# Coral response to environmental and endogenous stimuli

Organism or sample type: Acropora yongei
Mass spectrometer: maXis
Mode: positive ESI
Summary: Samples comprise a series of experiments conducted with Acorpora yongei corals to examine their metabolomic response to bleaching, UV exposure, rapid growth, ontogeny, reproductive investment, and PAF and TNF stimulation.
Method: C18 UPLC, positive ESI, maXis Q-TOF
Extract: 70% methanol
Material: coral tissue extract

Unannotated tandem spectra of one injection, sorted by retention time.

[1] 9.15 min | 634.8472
peak_mz | Rel. Int.
----- | -----
121.063 | 152
158.965 | 424
161.097 | 164
200.952 | 152
226.951 | 1000
242.929 | 142
297.122 | 157
362.929 | 186
391.278 | 157
401.270 | 147
429.295 | 272
430.299 | 238
498.336 | 162
558.383 | 150

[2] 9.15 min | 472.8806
peak_mz | Rel. Int.
----- | -----
135.055 | 322
149.098 | 304
171.075 | 281
195.094 | 292
200.952 | 1000
226.953 | 310
231.091 | 263
257.165 | 333
337.257 | 398
338.149 | 404
405.296 | 304
406.305 | 327
408.321 | 316
429.295 | 433

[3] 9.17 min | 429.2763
peak_mz | Rel. Int.
----- | -----
90.981 | 349
98.065 | 254
109.103 | 464
119.085 | 249
142.058 | 292
158.964 | 1000
175.078 | 258
187.032 | 258
191.064 | 282
205.043 | 526
226.960 | 421
247.150 | 220
305.238 | 225
369.271 | 230

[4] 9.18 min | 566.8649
peak_mz | Rel. Int.
----- | -----
123.937 | 63
125.027 | 71
137.093 | 64
154.967 | 81
158.964 | 145
205.046 | 76
207.138 | 76
226.952 | 451
367.190 | 67
429.293 | 1000
430.298 | 515
431.296 | 69
436.340 | 67
453.310 | 71

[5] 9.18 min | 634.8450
peak_mz | Rel. Int.
----- | -----
167.033 | 111
226.952 | 266
251.121 | 103
263.121 | 107
295.183 | 114
340.161 | 107
357.217 | 103
362.926 | 154
391.258 | 107
429.297 | 1000
430.301 | 491
497.289 | 140
565.265 | 165
631.439 | 168

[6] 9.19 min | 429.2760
peak_mz | Rel. Int.
----- | -----
90.978 | 689
109.099 | 583
109.971 | 437
122.067 | 384
123.037 | 437
127.108 | 391
139.071 | 410
141.052 | 609
158.963 | 1000
187.037 | 715
205.047 | 377
321.202 | 364
416.922 | 344
427.349 | 364

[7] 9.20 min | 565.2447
peak_mz | Rel. Int.
----- | -----
158.965 | 352
195.099 | 113
226.948 | 501
293.094 | 103
429.293 | 1000
430.293 | 256
461.383 | 105
481.344 | 115
495.293 | 214
496.290 | 111
505.390 | 107
561.871 | 103
562.541 | 130
563.377 | 155

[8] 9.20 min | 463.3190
peak_mz | Rel. Int.
----- | -----
159.082 | 274
165.087 | 285
184.068 | 306
270.111 | 290
281.166 | 505
282.182 | 279
323.124 | 349
393.296 | 1000
394.294 | 403
395.300 | 392
429.288 | 349
447.295 | 258
461.293 | 296
461.332 | 290

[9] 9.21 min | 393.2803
peak_mz | Rel. Int.
----- | -----
109.063 | 136
125.063 | 232
149.022 | 1000
150.028 | 467
207.132 | 173
251.171 | 121
262.083 | 191
275.166 | 254
281.169 | 191
282.175 | 177
284.292 | 140
359.281 | 85
375.207 | 180
391.187 | 188

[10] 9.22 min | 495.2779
peak_mz | Rel. Int.
----- | -----
90.977 | 195
158.964 | 312
171.072 | 260
220.931 | 226
226.946 | 421
235.095 | 151
288.925 | 181
394.307 | 205
408.304 | 171
429.293 | 1000
430.299 | 288
475.372 | 188
491.894 | 171
493.350 | 223

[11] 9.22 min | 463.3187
peak_mz | Rel. Int.
----- | -----
107.050 | 569
158.052 | 598
165.051 | 569
181.123 | 696
193.091 | 588
206.088 | 529
226.947 | 529
242.278 | 470
393.298 | 1000
394.292 | 824
405.289 | 569
419.351 | 480
461.323 | 775
461.456 | 490

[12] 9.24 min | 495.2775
peak_mz | Rel. Int.
----- | -----
151.041 | 528
158.964 | 786
173.096 | 753
205.084 | 562
207.098 | 596
226.949 | 1000
235.099 | 528
287.240 | 663
288.040 | 528
344.218 | 618
354.159 | 584
429.301 | 989
431.313 | 708
493.328 | 921

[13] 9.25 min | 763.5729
peak_mz | Rel. Int.
----- | -----
158.968 | 175
184.072 | 228
194.119 | 145
246.088 | 203
336.920 | 198
364.279 | 142
393.296 | 1000
394.244 | 155
394.301 | 400
395.309 | 213
408.313 | 147
671.413 | 145
761.556 | 147
761.608 | 155

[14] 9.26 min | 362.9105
peak_mz | Rel. Int.
----- | -----
90.979 | 941
119.078 | 445
158.962 | 1000
226.953 | 584
243.127 | 555
251.061 | 188
268.251 | 515
275.120 | 366
306.195 | 357
308.910 | 188

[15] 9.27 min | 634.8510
peak_mz | Rel. Int.
----- | -----
176.149 | 113
181.083 | 92
197.984 | 92
226.950 | 1000
294.875 | 89
294.939 | 161
315.157 | 89
362.923 | 266
366.286 | 104
430.918 | 176
498.922 | 93
499.338 | 122
506.044 | 96
606.419 | 87

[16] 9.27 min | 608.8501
peak_mz | Rel. Int.
----- | -----
158.969 | 133
175.110 | 133
200.951 | 571
226.953 | 133
301.176 | 126
336.926 | 1000
336.993 | 148
337.936 | 136
362.919 | 140
391.313 | 126
404.912 | 308
457.310 | 126
582.902 | 153
606.434 | 148

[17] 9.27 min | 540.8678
peak_mz | Rel. Int.
----- | -----
111.082 | 115
132.985 | 158
136.007 | 168
143.006 | 145
163.111 | 173
171.000 | 148
200.953 | 1000
203.065 | 145
227.955 | 142
252.880 | 145
505.350 | 153
537.360 | 120
538.599 | 117
539.338 | 125

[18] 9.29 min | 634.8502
peak_mz | Rel. Int.
----- | -----
135.046 | 113
144.082 | 97
147.122 | 104
158.962 | 177
178.057 | 104
226.952 | 1000
229.129 | 103
231.092 | 96
294.937 | 96
319.188 | 106
497.332 | 117
503.372 | 103
519.861 | 113
575.393 | 97

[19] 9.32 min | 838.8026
peak_mz | Rel. Int.
----- | -----
158.964 | 284
205.109 | 163
226.951 | 1000
302.141 | 149
362.925 | 359
363.927 | 213
430.907 | 563
450.868 | 174
475.420 | 191
565.269 | 157
568.904 | 163
634.872 | 152
655.577 | 182
695.490 | 163

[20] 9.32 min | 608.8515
peak_mz | Rel. Int.
----- | -----
158.965 | 203
179.101 | 142
193.082 | 150
200.951 | 1000
226.953 | 311
268.941 | 183
336.924 | 147
378.925 | 192
469.317 | 167
472.375 | 144
505.305 | 147
519.366 | 358
520.381 | 164
544.386 | 158

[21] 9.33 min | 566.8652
peak_mz | Rel. Int.
----- | -----
158.962 | 505
223.134 | 107
226.950 | 1000
294.936 | 139
295.117 | 109
308.084 | 107
309.189 | 119
362.849 | 99
362.928 | 129
497.319 | 107
499.340 | 97
532.847 | 114
542.862 | 99
546.346 | 117

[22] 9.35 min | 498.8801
peak_mz | Rel. Int.
----- | -----
90.978 | 140
133.100 | 145
158.963 | 1000
176.974 | 127
179.083 | 236
184.076 | 130
219.101 | 153
222.184 | 135
226.948 | 562
227.949 | 142
228.948 | 194
305.238 | 148
443.298 | 171
497.335 | 145

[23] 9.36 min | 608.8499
peak_mz | Rel. Int.
----- | -----
149.100 | 178
158.967 | 275
163.070 | 148
184.071 | 148
200.953 | 1000
226.965 | 155
265.146 | 279
336.927 | 404
338.973 | 167
413.346 | 148
419.316 | 153
472.344 | 155
519.365 | 272
606.434 | 148

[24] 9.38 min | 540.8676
peak_mz | Rel. Int.
----- | -----
158.963 | 222
188.039 | 109
200.952 | 1000
208.943 | 129
226.949 | 106
233.006 | 124
243.934 | 119
287.235 | 149
335.839 | 121
404.928 | 134
473.339 | 157
475.332 | 114
484.326 | 124
539.367 | 139

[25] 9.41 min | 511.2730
peak_mz | Rel. Int.
----- | -----
91.984 | 85
105.070 | 83
155.106 | 105
158.966 | 92
256.912 | 89
312.301 | 98
343.191 | 96
366.899 | 91
425.852 | 89
443.308 | 1000
444.313 | 396
445.321 | 135
505.483 | 89
508.333 | 116

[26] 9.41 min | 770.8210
peak_mz | Rel. Int.
----- | -----
131.996 | 132
158.960 | 132
176.807 | 128
226.951 | 1000
252.140 | 126
263.260 | 115
362.920 | 471
405.291 | 126
430.857 | 119
430.911 | 333
431.314 | 348
463.338 | 148
508.934 | 152
770.825 | 126

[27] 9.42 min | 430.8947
peak_mz | Rel. Int.
----- | -----
90.979 | 212
158.964 | 1000
164.112 | 205
216.077 | 118
226.950 | 490
262.223 | 115
296.169 | 125
311.290 | 108
312.299 | 132
364.248 | 208
373.302 | 104
387.328 | 135
415.239 | 139
429.290 | 556

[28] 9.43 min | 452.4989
peak_mz | Rel. Int.
----- | -----
126.026 | 855
147.078 | 812
165.092 | 855
175.078 | 928
193.081 | 1000
195.099 | 594
213.046 | 638
280.110 | 826
298.338 | 580
301.149 | 696
336.932 | 565
382.300 | 681
391.306 | 551
413.258 | 971

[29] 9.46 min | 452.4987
peak_mz | Rel. Int.
----- | -----
114.127 | 676
139.080 | 735
200.954 | 721
212.105 | 882
229.273 | 706
257.298 | 779
258.030 | 794
275.948 | 632
281.133 | 823
291.155 | 912
301.210 | 867
302.132 | 1000
323.102 | 544
385.179 | 662

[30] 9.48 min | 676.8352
peak_mz | Rel. Int.
----- | -----
146.831 | 174
192.068 | 185
200.949 | 1000
226.953 | 161
249.089 | 174
261.135 | 185
265.951 | 212
270.980 | 164
404.924 | 201
445.350 | 182
471.252 | 169
472.899 | 166
615.407 | 198
637.437 | 174

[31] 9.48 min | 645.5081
peak_mz | Rel. Int.
----- | -----
158.964 | 323
226.947 | 239
262.254 | 272
264.266 | 307
265.270 | 409
280.264 | 230
443.299 | 266
500.475 | 409
502.493 | 737
518.489 | 388
519.500 | 272
520.505 | 1000
521.512 | 388
522.512 | 385

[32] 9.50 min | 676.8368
peak_mz | Rel. Int.
----- | -----
128.996 | 139
129.995 | 157
158.963 | 246
200.950 | 1000
226.945 | 331
254.892 | 152
265.962 | 301
294.949 | 187
336.924 | 525
377.301 | 139
429.369 | 154
612.419 | 177
613.448 | 142
642.473 | 154

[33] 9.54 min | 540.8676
peak_mz | Rel. Int.
----- | -----
111.120 | 165
121.032 | 140
158.963 | 189
184.887 | 137
200.953 | 1000
201.955 | 149
226.950 | 290
243.137 | 162
268.943 | 171
311.923 | 177
457.337 | 146
472.242 | 137
473.350 | 168
537.592 | 143

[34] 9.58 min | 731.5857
peak_mz | Rel. Int.
----- | -----
158.968 | 42
187.108 | 47
226.953 | 108
277.175 | 43
336.926 | 72
349.118 | 47
373.184 | 48
377.303 | 1000
378.307 | 259
379.311 | 102
430.402 | 44
444.315 | 44
466.533 | 43
467.313 | 70

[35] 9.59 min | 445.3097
peak_mz | Rel. Int.
----- | -----
128.953 | 317
158.955 | 289
174.950 | 339
239.010 | 256
291.286 | 189
315.123 | 305
385.194 | 89
389.157 | 217
428.150 | 305
442.370 | 222
443.309 | 1000

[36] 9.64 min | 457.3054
peak_mz | Rel. Int.
----- | -----
106.072 | 404
107.081 | 596
119.080 | 649
158.965 | 553
169.111 | 532
184.887 | 1000
209.079 | 532
215.075 | 553
237.102 | 585
257.140 | 543
267.121 | 468
299.208 | 532
359.037 | 606
455.327 | 553

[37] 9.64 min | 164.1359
peak_mz | Rel. Int.
----- | -----
46.005 | 112
104.926 | 89
108.080 | 178
118.077 | 109
120.081 | 228
121.084 | 81
134.096 | 398
135.104 | 1000
135.161 | 96
135.900 | 69
136.102 | 84
148.113 | 237
149.121 | 334
150.123 | 66

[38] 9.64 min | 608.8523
peak_mz | Rel. Int.
----- | -----
200.953 | 708
268.940 | 292
336.927 | 1000
404.920 | 292
405.407 | 208
406.959 | 230
472.902 | 328
474.328 | 188
544.313 | 205
563.356 | 192
576.397 | 185
582.880 | 230
605.447 | 292
606.406 | 250

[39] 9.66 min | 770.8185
peak_mz | Rel. Int.
----- | -----
153.177 | 110
158.966 | 178
226.951 | 1000
242.929 | 114
294.939 | 157
330.146 | 105
339.223 | 105
362.929 | 477
363.931 | 126
369.215 | 107
403.317 | 117
430.913 | 496
431.924 | 139
498.899 | 214

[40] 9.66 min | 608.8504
peak_mz | Rel. Int.
----- | -----
158.967 | 117
175.071 | 147
200.952 | 1000
226.923 | 167
226.949 | 236
313.179 | 124
336.927 | 651
362.909 | 139
393.297 | 117
404.918 | 236
436.337 | 132
472.895 | 193
505.374 | 141
605.431 | 119

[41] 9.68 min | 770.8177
peak_mz | Rel. Int.
----- | -----
100.048 | 75
226.951 | 1000
294.933 | 208
362.929 | 376
363.936 | 126
364.921 | 98
377.204 | 75
423.365 | 75
430.913 | 273
431.909 | 116
563.537 | 132
635.491 | 75
636.378 | 78
709.530 | 95

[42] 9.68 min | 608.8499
peak_mz | Rel. Int.
----- | -----
133.084 | 197
184.076 | 194
200.952 | 1000
219.095 | 186
226.954 | 264
336.925 | 814
337.206 | 214
401.929 | 174
402.862 | 203
404.914 | 345
443.370 | 197
466.541 | 180
472.902 | 394
540.891 | 186

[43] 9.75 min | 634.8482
peak_mz | Rel. Int.
----- | -----
139.069 | 49
158.963 | 304
175.118 | 53
195.143 | 43
200.954 | 51
226.951 | 1000
285.926 | 44
294.940 | 90
362.936 | 67
498.902 | 44
499.362 | 50
547.392 | 121
597.446 | 44
631.437 | 66

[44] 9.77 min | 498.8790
peak_mz | Rel. Int.
----- | -----
90.973 | 142
158.964 | 895
201.059 | 84
203.088 | 78
226.952 | 1000
226.997 | 90
227.962 | 83
229.744 | 83
252.871 | 78
294.936 | 80
298.922 | 81
455.346 | 78
463.336 | 86
496.389 | 81

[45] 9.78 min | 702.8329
peak_mz | Rel. Int.
----- | -----
158.965 | 164
200.958 | 69
226.951 | 1000
249.166 | 71
294.937 | 246
317.136 | 85
332.207 | 71
362.856 | 78
362.926 | 284
430.914 | 113
431.908 | 107
466.554 | 85
675.793 | 71
686.446 | 72

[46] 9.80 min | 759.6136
peak_mz | Rel. Int.
----- | -----
184.071 | 56
200.949 | 82
207.129 | 49
216.922 | 56
226.950 | 104
336.927 | 76
362.929 | 82
390.365 | 68
391.317 | 1000
392.323 | 288
393.206 | 39
393.298 | 110
418.962 | 41
585.491 | 44

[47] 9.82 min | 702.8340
peak_mz | Rel. Int.
----- | -----
158.965 | 138
159.970 | 126
184.071 | 75
226.878 | 59
226.951 | 1000
294.940 | 173
319.142 | 66
351.326 | 67
362.927 | 373
430.908 | 229
601.472 | 61
635.485 | 86
657.490 | 62
699.130 | 63

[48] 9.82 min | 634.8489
peak_mz | Rel. Int.
----- | -----
158.964 | 273
226.953 | 1000
227.950 | 86
228.957 | 62
230.088 | 54
238.911 | 63
294.861 | 56
294.941 | 79
317.161 | 54
362.928 | 189
430.906 | 72
545.376 | 103
631.453 | 55
632.476 | 84

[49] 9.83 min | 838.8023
peak_mz | Rel. Int.
----- | -----
158.962 | 164
226.951 | 597
294.936 | 230
362.926 | 617
419.348 | 125
430.914 | 1000
431.022 | 127
431.914 | 215
498.903 | 280
502.854 | 110
514.895 | 118
566.891 | 228
567.900 | 158
627.100 | 118

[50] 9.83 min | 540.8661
peak_mz | Rel. Int.
----- | -----
135.002 | 160
158.962 | 250
184.882 | 169
200.953 | 1000
226.952 | 323
227.950 | 160
235.127 | 145
243.948 | 142
247.918 | 142
336.923 | 230
405.327 | 154
455.314 | 177
471.341 | 384
472.348 | 244

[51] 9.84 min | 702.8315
peak_mz | Rel. Int.
----- | -----
158.965 | 169
173.015 | 82
200.950 | 77
226.952 | 1000
227.953 | 82
294.940 | 217
298.920 | 93
305.135 | 73
362.929 | 404
420.373 | 85
430.912 | 212
432.908 | 115
459.387 | 83
462.900 | 87

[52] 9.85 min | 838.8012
peak_mz | Rel. Int.
----- | -----
158.966 | 201
226.952 | 1000
259.911 | 94
273.127 | 106
303.160 | 119
362.928 | 694
407.353 | 113
411.198 | 95
430.914 | 642
431.922 | 194
498.906 | 279
499.931 | 97
526.306 | 101
770.830 | 104

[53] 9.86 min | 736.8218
peak_mz | Rel. Int.
----- | -----
226.951 | 1000
235.130 | 192
294.940 | 224
362.929 | 218
392.331 | 179
395.056 | 196
430.909 | 215
467.132 | 189
472.894 | 221
498.915 | 276
566.890 | 240
578.823 | 205
634.881 | 183
702.865 | 311

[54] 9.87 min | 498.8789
peak_mz | Rel. Int.
----- | -----
90.979 | 169
158.879 | 108
158.964 | 1000
160.973 | 108
184.885 | 147
226.952 | 785
227.958 | 96
229.078 | 101
230.937 | 77
251.124 | 111
285.136 | 111
411.190 | 104
456.295 | 82
481.805 | 82

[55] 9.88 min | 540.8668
peak_mz | Rel. Int.
----- | -----
135.002 | 117
147.001 | 113
191.180 | 130
200.952 | 1000
206.103 | 119
292.169 | 110
310.934 | 151
336.936 | 115
431.280 | 127
471.348 | 134
472.337 | 140
473.319 | 115
491.313 | 119
511.319 | 117

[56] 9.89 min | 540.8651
peak_mz | Rel. Int.
----- | -----
129.996 | 142
158.963 | 289
200.953 | 1000
216.923 | 101
221.967 | 99
226.950 | 118
243.935 | 99
265.973 | 105
268.952 | 107
298.918 | 109
336.927 | 99
411.224 | 117
471.358 | 103
475.381 | 122

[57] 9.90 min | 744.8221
peak_mz | Rel. Int.
----- | -----
158.962 | 531
184.071 | 475
200.948 | 420
226.950 | 495
252.877 | 203
265.955 | 184
332.917 | 203
336.925 | 1000
337.925 | 229
378.901 | 236
401.936 | 190
404.913 | 626
472.911 | 331
611.406 | 210

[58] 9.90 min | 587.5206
peak_mz | Rel. Int.
----- | -----
129.989 | 523
155.064 | 579
158.966 | 1000
164.073 | 505
200.946 | 738
259.166 | 551
265.182 | 561
317.918 | 523
395.303 | 617
404.922 | 561
502.352 | 505
522.821 | 533
585.391 | 757
585.429 | 785

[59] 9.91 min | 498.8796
peak_mz | Rel. Int.
----- | -----
90.976 | 66
158.964 | 1000
159.964 | 59
162.945 | 82
173.079 | 68
215.179 | 56
226.949 | 429
227.957 | 72
265.973 | 61
285.124 | 79
365.086 | 68
433.326 | 62
460.963 | 59
497.341 | 60

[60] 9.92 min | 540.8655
peak_mz | Rel. Int.
----- | -----
162.055 | 129
165.125 | 155
200.951 | 1000
201.958 | 168
218.967 | 137
226.950 | 168
264.129 | 152
270.972 | 119
306.235 | 106
362.913 | 145
371.238 | 155
413.264 | 106
434.872 | 129
469.290 | 165

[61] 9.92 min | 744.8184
peak_mz | Rel. Int.
----- | -----
184.069 | 217
200.952 | 845
206.888 | 199
226.950 | 402
265.963 | 217
270.967 | 197
336.926 | 1000
362.920 | 246
404.909 | 504
473.899 | 246
520.506 | 173
537.889 | 194
540.888 | 325
711.832 | 214

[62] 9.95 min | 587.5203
peak_mz | Rel. Int.
----- | -----
158.962 | 479
200.950 | 832
226.954 | 1000
227.951 | 446
315.997 | 521
336.920 | 437
428.476 | 437
430.907 | 479
472.887 | 429
515.989 | 521
545.432 | 622
554.371 | 437
585.434 | 555
585.863 | 504

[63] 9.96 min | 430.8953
peak_mz | Rel. Int.
----- | -----
150.125 | 170
158.963 | 1000
159.084 | 125
159.175 | 137
184.886 | 127
226.155 | 118
226.950 | 340
227.946 | 120
245.054 | 156
313.297 | 109
355.244 | 101
363.286 | 106
428.303 | 127
429.309 | 111

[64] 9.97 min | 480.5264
peak_mz | Rel. Int.
----- | -----
125.020 | 791
129.989 | 1000
175.036 | 746
182.892 | 806
183.061 | 597
249.109 | 582
270.307 | 761
276.173 | 597
278.108 | 597
300.168 | 895
342.229 | 612
352.956 | 686
422.221 | 717
478.283 | 761

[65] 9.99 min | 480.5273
peak_mz | Rel. Int.
----- | -----
158.974 | 1000
184.889 | 513
200.960 | 629
226.953 | 513
233.152 | 654
242.916 | 757
243.941 | 462
337.241 | 577
346.114 | 641
350.985 | 782
403.324 | 295
478.366 | 564
478.566 | 397

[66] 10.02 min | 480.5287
peak_mz | Rel. Int.
----- | -----
111.080 | 667
137.062 | 1000
148.935 | 773
158.969 | 682
181.048 | 637
226.944 | 606
228.274 | 743
240.059 | 682
257.311 | 667
343.152 | 697
463.451 | 667
466.218 | 697
478.054 | 652
478.546 | 985

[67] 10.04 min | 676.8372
peak_mz | Rel. Int.
----- | -----
147.076 | 140
200.953 | 1000
216.921 | 166
222.200 | 121
226.950 | 474
270.971 | 131
294.945 | 125
336.923 | 582
404.915 | 276
469.901 | 121
629.479 | 125
673.562 | 131
674.419 | 121
674.517 | 127

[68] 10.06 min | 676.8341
peak_mz | Rel. Int.
----- | -----
200.953 | 489
226.951 | 260
242.940 | 182
294.928 | 205
336.925 | 1000
337.932 | 173
401.862 | 202
401.943 | 214
404.918 | 751
405.930 | 194
472.904 | 407
503.740 | 176
608.876 | 208
673.492 | 185

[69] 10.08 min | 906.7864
peak_mz | Rel. Int.
----- | -----
158.964 | 117
169.977 | 110
226.952 | 708
243.941 | 220
362.928 | 515
430.919 | 1000
488.888 | 133
498.905 | 542
498.990 | 116
540.894 | 110
566.895 | 413
567.892 | 110
634.882 | 278
635.879 | 121

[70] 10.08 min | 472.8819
peak_mz | Rel. Int.
----- | -----
129.990 | 333
200.953 | 1000
226.950 | 192
226.979 | 117
242.954 | 156
266.967 | 134
275.138 | 156
291.939 | 122
336.094 | 122
336.931 | 137
362.930 | 125
403.316 | 117
470.365 | 137
471.262 | 139

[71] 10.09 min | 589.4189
peak_mz | Rel. Int.
----- | -----
123.082 | 181
177.087 | 165
200.954 | 340
226.965 | 274
243.946 | 178
283.175 | 178
336.941 | 212
385.179 | 203
463.341 | 218
464.348 | 171
501.367 | 283
503.404 | 174
587.440 | 293
587.547 | 1000

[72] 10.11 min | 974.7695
peak_mz | Rel. Int.
----- | -----
158.964 | 317
226.949 | 500
228.949 | 133
362.929 | 286
430.919 | 1000
464.392 | 150
498.904 | 305
566.896 | 536
568.896 | 143
573.464 | 133
634.887 | 281
667.508 | 145
702.852 | 333
754.896 | 138

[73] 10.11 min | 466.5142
peak_mz | Rel. Int.
----- | -----
123.940 | 602
130.010 | 573
158.964 | 602
171.006 | 573
194.930 | 621
197.982 | 417
198.966 | 776
204.173 | 670
207.056 | 476
226.948 | 476
242.279 | 1000
265.956 | 456
412.184 | 437
463.384 | 466

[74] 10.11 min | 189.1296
peak_mz | Rel. Int.
----- | -----
119.072 | 111
120.960 | 136
134.095 | 1000
135.099 | 356
145.068 | 111
145.087 | 144
148.111 | 130
149.120 | 535
159.104 | 158
160.111 | 111
168.873 | 182
173.123 | 111
174.088 | 299
174.135 | 160

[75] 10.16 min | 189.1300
peak_mz | Rel. Int.
----- | -----
118.963 | 201
134.096 | 1000
135.103 | 125
143.070 | 134
145.088 | 117
146.095 | 198
149.118 | 557
149.156 | 139
150.120 | 131
152.866 | 103
160.111 | 161
161.114 | 170
174.116 | 161

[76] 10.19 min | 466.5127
peak_mz | Rel. Int.
----- | -----
127.114 | 676
158.965 | 1000
160.968 | 314
197.976 | 438
226.955 | 724
261.069 | 391
269.007 | 353
271.317 | 543
279.165 | 353
339.218 | 391
382.213 | 419
389.237 | 381
464.303 | 419
464.374 | 447

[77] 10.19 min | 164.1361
peak_mz | Rel. Int.
----- | -----
106.061 | 70
107.073 | 59
120.083 | 118
121.089 | 53
122.093 | 124
132.085 | 59
134.095 | 1000
135.102 | 793
136.106 | 142
137.106 | 54
147.090 | 71
148.111 | 148
149.117 | 127
150.124 | 68

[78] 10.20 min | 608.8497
peak_mz | Rel. Int.
----- | -----
158.960 | 186
200.951 | 746
226.948 | 443
265.958 | 406
266.951 | 183
270.976 | 211
336.927 | 1000
362.932 | 251
401.932 | 183
404.328 | 195
404.915 | 709
433.377 | 235
449.348 | 220
472.905 | 217

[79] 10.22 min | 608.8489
peak_mz | Rel. Int.
----- | -----
129.095 | 122
129.990 | 138
158.964 | 140
184.071 | 105
200.952 | 1000
207.129 | 114
226.951 | 129
234.913 | 112
264.244 | 107
265.959 | 112
267.964 | 116
294.946 | 214
336.927 | 204
425.386 | 109

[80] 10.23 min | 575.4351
peak_mz | Rel. Int.
----- | -----
113.063 | 512
165.127 | 472
200.952 | 560
216.920 | 680
222.087 | 488
232.133 | 424
282.946 | 464
361.299 | 480
421.332 | 592
475.400 | 472
506.390 | 496
557.476 | 456
573.361 | 1000
573.451 | 600

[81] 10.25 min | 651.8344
peak_mz | Rel. Int.
----- | -----
158.963 | 649
226.951 | 1000
242.924 | 188
243.943 | 323
294.933 | 176
310.917 | 185
326.899 | 185
354.342 | 163
391.317 | 166
398.877 | 166
432.371 | 160
585.481 | 160
609.452 | 207
649.454 | 204

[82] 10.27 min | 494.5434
peak_mz | Rel. Int.
----- | -----
113.130 | 439
119.085 | 439
158.967 | 758
181.085 | 379
189.118 | 349
235.816 | 432
242.299 | 447
270.311 | 402
304.299 | 349
316.791 | 402
353.110 | 333
367.155 | 417
491.456 | 402
492.544 | 1000

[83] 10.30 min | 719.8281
peak_mz | Rel. Int.
----- | -----
158.965 | 529
186.120 | 177
226.954 | 1000
242.926 | 279
243.940 | 276
294.944 | 226
310.830 | 168
362.922 | 247
378.924 | 276
391.263 | 194
446.900 | 194
462.351 | 179
496.323 | 197
601.417 | 168

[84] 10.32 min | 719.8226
peak_mz | Rel. Int.
----- | -----
158.964 | 219
200.953 | 128
226.954 | 1000
242.922 | 177
268.956 | 166
310.926 | 289
311.932 | 216
351.252 | 146
379.929 | 130
430.932 | 148
469.943 | 181
515.424 | 137
716.433 | 150
716.779 | 143

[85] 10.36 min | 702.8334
peak_mz | Rel. Int.
----- | -----
226.952 | 538
226.995 | 89
227.956 | 66
294.939 | 203
362.926 | 870
378.895 | 74
430.915 | 1000
431.924 | 87
432.913 | 84
498.902 | 220
536.868 | 72
565.810 | 83
566.869 | 99
635.430 | 70

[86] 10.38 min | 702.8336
peak_mz | Rel. Int.
----- | -----
158.965 | 259
200.946 | 37
226.951 | 1000
227.954 | 50
228.948 | 38
294.940 | 84
302.144 | 42
327.086 | 38
362.926 | 284
363.931 | 57
427.860 | 38
430.918 | 63
637.442 | 46
691.429 | 58

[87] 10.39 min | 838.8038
peak_mz | Rel. Int.
----- | -----
158.960 | 115
226.952 | 832
292.209 | 98
294.936 | 116
362.928 | 518
363.933 | 139
427.946 | 90
430.913 | 1000
431.918 | 137
498.907 | 175
566.905 | 137
568.525 | 80
570.320 | 90
634.878 | 146

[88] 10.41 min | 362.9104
peak_mz | Rel. Int.
----- | -----
90.977 | 392
134.999 | 225
158.965 | 1000
159.123 | 100
205.089 | 162
226.951 | 421
230.058 | 267
231.064 | 225
232.061 | 225
240.052 | 387
261.253 | 125
268.267 | 142
336.169 | 196
361.148 | 167

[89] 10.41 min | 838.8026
peak_mz | Rel. Int.
----- | -----
158.960 | 149
226.951 | 682
294.940 | 236
339.014 | 114
354.271 | 100
362.928 | 485
430.915 | 1000
431.914 | 101
498.901 | 265
514.903 | 98
566.887 | 323
588.481 | 93
634.865 | 169
634.953 | 101

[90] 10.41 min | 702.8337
peak_mz | Rel. Int.
----- | -----
158.965 | 99
226.951 | 1000
227.115 | 43
227.952 | 48
294.937 | 215
362.761 | 47
362.927 | 371
430.914 | 173
445.367 | 45
490.404 | 43
498.904 | 54
599.464 | 48
617.443 | 53
633.315 | 44

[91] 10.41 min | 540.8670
peak_mz | Rel. Int.
----- | -----
129.987 | 184
158.962 | 220
160.966 | 155
184.885 | 175
200.921 | 256
200.951 | 1000
221.964 | 197
226.948 | 285
362.947 | 155
466.245 | 220
469.254 | 159
474.935 | 184
503.452 | 152
539.288 | 298
